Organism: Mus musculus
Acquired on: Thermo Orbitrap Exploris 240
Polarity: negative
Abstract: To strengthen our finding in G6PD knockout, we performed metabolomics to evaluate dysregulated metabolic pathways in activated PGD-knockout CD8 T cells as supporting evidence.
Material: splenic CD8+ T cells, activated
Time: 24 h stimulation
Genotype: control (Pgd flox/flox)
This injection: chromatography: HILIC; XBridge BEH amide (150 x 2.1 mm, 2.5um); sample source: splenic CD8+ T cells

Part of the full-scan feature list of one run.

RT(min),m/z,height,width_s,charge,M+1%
15.22,134.973,4.3e4,12,-,-
15.22,164.978,4.2e4,15,-,-
15.22,279.982,3.9e4,8,-,-
15.22,484.926,3.7e4,4,-,-
15.22,608.921,3.6e4,7,-,-
15.22,101.061,3.4e4,6,-,-
15.24,524.938,3.8e5,14,1,11
15.24,188.939,3.4e5,11,-,-
15.24,326.909,1.8e5,10,-,-
15.24,100.986,1.7e5,15,-,-
15.24,144.975,1.6e5,12,-,-
15.24,361.991,1.5e5,16,-,-
15.24,564.931,1.4e5,10,-,-
15.24,630.903,1.3e5,12,-,-
15.24,540.969,1.1e5,10,-,-
15.24,654.865,7.6e4,10,-,-
15.24,444.990,7.2e4,12,-,-
15.24,580.848,6.3e4,13,-,-
15.24,452.901,5.6e4,9,-,-
15.24,427.955,4.5e4,9,-,-
15.24,420.971,4.4e4,9,-,-
15.25,270.942,6.1e5,14,-,-
15.25,362.986,1.6e5,12,-,-
15.25,228.932,1.6e5,10,-,-
15.25,548.900,1.6e5,9,-,-
15.25,490.915,1.4e5,11,-,-
15.25,646.934,9.3e4,8,-,-
15.25,588.892,7.2e4,8,-,-
15.25,670.896,4.9e4,8,-,-
15.25,264.960,3.6e4,9,-,-
15.27,172.958,4.0e5,11,-,-
15.27,196.994,3.9e5,8,-,-
15.27,450.922,3.8e5,12,-,-
15.27,147.947,3.0e5,83,-,-
15.27,532.926,2.9e5,12,-,-
15.27,380.933,1.8e5,12,-,-
15.27,556.887,1.1e5,16,-,-
15.27,154.947,9.7e4,11,-,-
15.27,462.937,8.3e4,15,-,-
15.27,662.852,6.3e4,12,-,-
